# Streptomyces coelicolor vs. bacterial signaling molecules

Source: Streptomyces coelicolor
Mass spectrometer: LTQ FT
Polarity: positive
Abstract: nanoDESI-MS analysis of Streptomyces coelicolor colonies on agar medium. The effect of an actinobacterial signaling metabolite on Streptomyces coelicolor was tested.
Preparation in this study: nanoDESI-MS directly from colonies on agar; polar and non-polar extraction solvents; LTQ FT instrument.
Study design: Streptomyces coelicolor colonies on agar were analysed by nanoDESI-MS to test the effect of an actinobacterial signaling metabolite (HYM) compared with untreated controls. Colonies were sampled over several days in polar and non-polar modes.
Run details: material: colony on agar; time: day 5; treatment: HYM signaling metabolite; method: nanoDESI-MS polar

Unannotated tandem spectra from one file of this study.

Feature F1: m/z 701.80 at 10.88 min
mz Abundance
201.181 25
319.263 100
320.322 15
383.213 86
384.332 19
401.283 61
402.224 10
479.009 21
501.292 61
502.430 14
519.412 10
582.350 20
583.411 81
584.385 17

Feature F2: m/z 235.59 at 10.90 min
mz Abundance
109.893 13
117.969 100
131.990 6
148.833 29
162.122 18
165.885 32
190.046 6
191.941 14
207.078 20
217.083 8

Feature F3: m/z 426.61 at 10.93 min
mz Abundance
175.056 19
177.030 8
232.221 9
318.150 6
376.250 5
380.330 18
381.340 8
393.239 36
394.342 42
395.324 16
407.220 22
408.221 100
409.234 63
410.369 9

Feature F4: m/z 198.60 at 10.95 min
mz Abundance
137.986 12
154.010 100
154.918 16
180.917 31

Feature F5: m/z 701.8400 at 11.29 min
mz Abundance
201.058 21
319.254 100
320.283 17
383.187 87
384.219 15
401.314 64
479.002 16
501.314 67
502.379 14
519.372 11
582.306 19
583.289 93
584.361 21
657.385 12

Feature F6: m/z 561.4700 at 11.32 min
mz Abundance
201.161 61
202.121 7
243.010 84
244.101 9
319.234 100
320.328 12
361.162 45
362.310 4
401.289 23
443.142 70
444.276 15
543.276 7

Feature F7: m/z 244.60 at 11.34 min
mz Abundance
114.872 5
120.041 12
147.013 10
155.951 25
168.955 5
169.989 9
181.008 20
185.044 5
202.182 7
217.089 58
226.041 50
227.067 100
228.271 9

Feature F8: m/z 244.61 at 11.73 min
mz Abundance
119.911 11
155.984 29
181.066 33
183.956 10
202.046 12
217.151 53
226.065 56
227.062 100
228.138 7

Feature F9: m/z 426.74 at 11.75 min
mz Abundance
174.930 15
177.025 6
232.197 10
318.152 6
376.248 5
380.242 17
381.334 6
393.168 17
394.205 44
395.305 14
407.333 10
408.253 100
409.220 57
410.332 8

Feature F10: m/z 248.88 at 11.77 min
mz Abundance
121.049 43
133.064 64
135.082 41
136.020 43
150.024 92
178.149 54
192.117 68
193.124 45
203.189 29
204.100 66
206.130 37
220.167 58
230.208 58
231.046 100

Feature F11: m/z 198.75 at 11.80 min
mz Abundance
137.986 13
152.962 5
153.988 100
154.952 16
180.054 4
181.017 41

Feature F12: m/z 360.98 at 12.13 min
mz Abundance
177.047 17
178.045 21
212.914 10
214.030 91
217.057 50
245.098 62
303.150 70
304.147 49
317.289 14
318.247 21
325.054 45
342.179 54
343.202 100
344.229 35

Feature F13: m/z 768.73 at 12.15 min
mz Abundance
568.351 73
569.349 41
622.504 13
649.448 13
650.304 75
651.305 64
652.328 17
667.409 15
668.310 31
669.312 14
733.403 16
750.439 37
751.347 100
752.442 52

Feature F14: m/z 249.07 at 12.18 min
mz Abundance
90.952 24
120.927 39
132.933 50
136.001 31
150.027 69
178.024 38
189.008 29
192.099 52
193.127 32
204.060 42
206.150 32
220.191 45
230.080 42
231.003 100

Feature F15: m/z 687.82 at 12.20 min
mz Abundance
201.169 49
319.269 100
320.307 13
369.178 90
370.217 16
401.315 81
402.270 9
487.416 65
569.440 82
570.364 27
629.096 9
643.489 22
644.404 11
669.497 20

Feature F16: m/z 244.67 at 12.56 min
mz Abundance
111.905 6
146.941 12
155.930 31
181.058 50
200.095 9
202.135 6
216.051 5
217.073 75
226.098 59
227.073 100
228.085 14

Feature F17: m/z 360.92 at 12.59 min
mz Abundance
213.971 80
217.114 34
229.957 14
244.031 15
244.967 33
246.063 17
293.325 15
303.282 28
304.185 21
316.190 17
325.138 28
342.175 25
343.043 100
344.276 14

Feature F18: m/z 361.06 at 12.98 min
mz Abundance
214.003 69
217.050 33
221.047 21
245.000 100
290.186 15
291.211 14
303.203 85
304.210 47
317.257 33
318.305 27
325.030 17
342.147 51
343.216 89
344.231 23

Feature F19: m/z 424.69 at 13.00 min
mz Abundance
177.065 5
357.253 6
392.193 100
393.154 21
396.353 6
406.236 75
407.225 33
408.312 5
409.205 8

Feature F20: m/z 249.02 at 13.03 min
mz Abundance
90.961 41
121.010 48
132.931 80
135.045 37
135.939 53
150.013 100
178.152 61
192.129 62
193.140 48
204.158 71
206.139 41
220.069 65
230.065 55
231.090 69

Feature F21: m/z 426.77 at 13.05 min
mz Abundance
175.012 13
176.991 6
232.207 8
318.215 6
376.379 4
380.225 17
381.284 5
393.223 26
394.232 51
395.233 11
407.257 19
408.214 100
409.181 45
410.313 8

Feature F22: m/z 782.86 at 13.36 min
mz Abundance
454.164 16
582.317 82
583.441 24
664.280 100
665.331 50
666.409 20
681.376 16
682.312 38
747.317 19
749.455 40
750.551 19
764.435 53
765.412 99
766.512 25

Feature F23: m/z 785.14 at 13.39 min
mz Abundance
583.484 17
584.358 22
637.504 6
665.352 26
666.414 44
667.398 16
683.423 17
740.319 7
751.435 23
752.634 24
753.590 8
765.547 10
766.260 91
767.467 100

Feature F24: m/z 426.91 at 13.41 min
mz Abundance
161.062 5
175.012 12
177.044 5
232.222 9
318.228 6
380.396 13
394.214 44
395.220 6
408.283 100
409.241 34

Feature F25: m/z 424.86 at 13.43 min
mz Abundance
177.023 5
256.172 10
357.321 8
379.338 5
392.220 93
393.335 6
396.332 8
406.242 100
407.253 23
409.199 38
410.266 5

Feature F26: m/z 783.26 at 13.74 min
mz Abundance
454.299 8
582.291 63
583.381 29
664.257 86
665.417 40
666.486 12
681.468 8
682.395 34
747.479 12
750.496 75
751.515 24
764.402 45
765.433 100
766.446 22

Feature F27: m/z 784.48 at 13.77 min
mz Abundance
555.253 10
582.421 25
583.327 36
584.426 10
665.404 56
666.426 24
682.375 9
683.455 18
748.465 18
751.558 77
752.617 24
765.446 29
766.353 100
767.539 19

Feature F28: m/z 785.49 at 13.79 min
mz Abundance
557.589 6
564.449 9
583.447 11
584.226 6
666.341 32
667.458 17
684.454 9
750.494 6
752.664 37
753.488 11
766.453 52
767.435 100
768.310 22

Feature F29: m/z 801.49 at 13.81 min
mz Abundance
392.453 16
523.581 22
531.426 30
537.442 29
545.418 92
546.348 21
558.460 18
559.486 93
638.727 14
768.602 100
769.593 60
782.297 66
783.540 24
785.685 39

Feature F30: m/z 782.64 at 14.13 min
mz Abundance
454.267 4
554.367 4
565.297 5
582.342 24
664.333 28
665.393 12
682.433 10
747.408 5
749.474 100
750.492 50
751.516 12
764.413 17
765.479 30
766.508 9

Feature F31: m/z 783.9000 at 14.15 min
mz Abundance
454.302 8
537.291 9
582.343 47
583.362 22
664.329 57
665.392 34
666.431 15
682.417 29
747.384 13
750.496 100
751.435 46
764.488 25
765.428 84
766.473 31

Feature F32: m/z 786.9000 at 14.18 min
mz Abundance
392.463 17
531.432 58
532.227 20
543.417 38
545.596 15
549.504 10
557.465 18
571.502 13
623.502 11
753.596 39
754.570 38
767.496 100
768.517 75
769.521 41

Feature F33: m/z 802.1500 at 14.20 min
mz Abundance
392.344 47
523.507 24
537.527 30
545.437 94
546.408 20
557.413 12
558.508 30
559.549 100
757.713 12
768.659 68
769.704 35
783.471 38
784.499 28
785.521 26

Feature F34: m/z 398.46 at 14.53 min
mz Abundance
239.096 8
240.027 16
241.136 13
242.110 6
253.230 6
254.069 10
255.146 7
353.321 8
365.341 14
369.349 25
379.174 25
380.208 36
381.186 20
382.251 100

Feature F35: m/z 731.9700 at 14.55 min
mz Abundance
319.172 76
320.224 40
401.242 36
402.297 35
411.318 38
412.371 48
520.458 25
529.509 22
530.460 63
531.475 14
612.389 100
613.458 13
687.396 14
713.221 14

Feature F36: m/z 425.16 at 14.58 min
mz Abundance
177.013 5
256.143 5
357.233 6
392.228 100
393.205 13
396.335 7
406.235 88
407.247 25
409.261 38
410.336 8

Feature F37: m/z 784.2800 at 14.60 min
mz Abundance
483.364 5
582.487 9
583.319 54
664.426 13
665.388 61
666.425 18
682.486 10
683.407 28
748.497 9
751.453 73
752.436 20
765.426 42
766.384 100
767.331 12

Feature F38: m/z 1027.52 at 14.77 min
mz Abundance
410.355 13
616.259 83
617.301 100
618.224 8
1008.859 8

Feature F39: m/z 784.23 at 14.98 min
mz Abundance
582.415 15
583.408 53
584.482 11
664.275 6
665.330 69
666.372 28
683.472 19
740.449 7
748.409 8
751.429 67
752.622 15
765.412 56
766.397 100
767.536 12

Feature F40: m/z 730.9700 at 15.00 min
mz Abundance
319.166 100
320.305 13
401.186 49
402.320 10
411.188 93
412.253 19
519.437 53
520.473 11
529.449 71
530.408 16
611.322 100
612.373 31
711.601 11
712.461 11

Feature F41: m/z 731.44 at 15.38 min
mz Abundance
319.253 100
320.279 78
401.338 45
412.301 67
413.250 43
530.408 43
531.413 46
612.369 82
613.334 68
614.374 46
712.338 43
713.100 49
713.699 60
714.400 98

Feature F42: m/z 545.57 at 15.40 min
mz Abundance
303.216 12
319.264 14
345.195 13
365.151 17
385.201 29
424.180 15
427.248 23
453.267 17
483.238 16
484.143 17
513.311 17
526.107 52
527.291 67
528.366 100

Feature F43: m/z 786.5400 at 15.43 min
mz Abundance
509.459 18
517.451 29
523.545 5
531.436 48
543.550 17
545.501 100
557.637 18
559.598 29
753.312 11
767.378 79
768.309 42

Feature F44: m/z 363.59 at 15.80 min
mz Abundance
156.028 13
221.004 19
222.089 14
223.089 24
234.954 11
273.142 30
305.138 12
319.229 16
335.314 10
344.116 34
345.217 100
346.173 45
348.231 12
349.250 28

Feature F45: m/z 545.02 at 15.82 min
mz Abundance
227.047 28
319.321 11
345.227 13
365.135 15
382.231 12
385.266 27
424.138 13
425.277 18
427.274 18
429.139 11
502.137 13
526.307 100
527.203 37
528.223 44

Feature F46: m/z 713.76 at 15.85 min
mz Abundance
303.047 9
319.262 94
385.286 41
395.301 100
396.179 15
401.256 63
513.438 84
595.397 99
596.375 40
669.411 70
671.225 30
694.332 25
695.435 43
696.456 15

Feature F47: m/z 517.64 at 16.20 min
mz Abundance
192.011 13
201.036 39
219.231 32
316.072 50
317.272 32
319.291 100
320.320 16
399.190 33
401.289 59
402.251 16
484.271 100
485.362 20
498.455 11
500.314 12

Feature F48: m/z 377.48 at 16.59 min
mz Abundance
229.957 31
237.139 100
238.153 42
252.153 23
278.190 23
292.160 24
306.221 27
319.272 31
320.221 51
334.282 26
348.323 35
359.100 40
360.275 31
363.290 37

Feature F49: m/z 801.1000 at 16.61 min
mz Abundance
392.226 14
537.541 44
545.288 68
545.803 31
557.415 32
559.360 57
572.636 6
620.186 19
682.455 6
767.584 67
768.542 41
782.368 64
783.498 100
784.352 42

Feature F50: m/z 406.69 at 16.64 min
mz Abundance
175.078 28
216.208 15
238.120 18
244.218 18
252.174 29
309.257 26
349.160 12
374.224 56
375.239 15
378.332 34
388.178 20
389.313 26
391.253 100
392.267 21

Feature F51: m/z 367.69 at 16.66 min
mz Abundance
140.047 8
203.050 5
204.916 9
214.124 18
238.120 26
247.047 6
252.049 16
253.232 7
323.177 9
335.229 9
349.318 48
350.221 35
351.205 100
352.413 14

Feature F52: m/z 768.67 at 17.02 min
mz Abundance
567.437 21
568.269 88
569.406 33
649.279 39
650.312 100
651.393 42
652.497 18
667.401 19
668.460 25
733.221 22
749.533 31
750.469 80
751.348 94
752.381 26

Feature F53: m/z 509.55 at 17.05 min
mz Abundance
329.173 27
365.086 59
392.360 100
475.147 26
476.226 7
491.209 31

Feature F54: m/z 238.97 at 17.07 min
mz Abundance
83.992 11
91.958 100
147.048 8
171.076 36
194.133 15
195.191 15
210.124 62
211.099 71
220.055 33
221.008 37
222.182 91
223.103 44
224.026 9
225.080 42

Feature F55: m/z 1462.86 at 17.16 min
mz Abundance
1313.956 32
1314.981 23
1344.012 18
1364.135 59
1364.956 26
1370.895 24
1382.619 22
1415.543 38
1416.872 17
1424.465 67
1425.035 100
1425.860 77
1427.075 31
1431.816 17

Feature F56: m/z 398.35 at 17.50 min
mz Abundance
201.179 19
217.909 5
240.000 5
250.138 11
278.957 15
301.139 13
353.182 6
365.316 12
369.375 20
370.364 5
379.293 64
380.220 83
381.316 45
382.255 100

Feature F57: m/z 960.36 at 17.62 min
mz Abundance
509.138 26
635.273 5
779.246 100
780.166 46
809.952 10
815.261 56
846.364 5
870.273 5
870.773 9
901.364 6
920.909 5
923.141 10
941.315 13

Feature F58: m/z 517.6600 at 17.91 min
mz Abundance
201.089 31
219.103 18
316.080 38
317.205 36
319.165 86
320.329 17
399.200 35
401.187 57
402.313 11
484.219 100
485.306 20
498.322 13
499.279 12
500.268 12

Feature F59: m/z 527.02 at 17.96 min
mz Abundance
347.065 39
365.130 27
381.136 5
395.312 6
410.493 7
411.265 18
429.225 5
465.313 14
467.279 11
508.259 18
509.274 100
510.241 28

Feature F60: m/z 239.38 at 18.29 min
mz Abundance
91.886 81
145.038 13
170.936 35
195.183 23
196.131 11
210.015 62
211.032 100
212.031 20
220.115 22
221.005 51
222.087 72
223.073 29
224.065 12
225.030 52
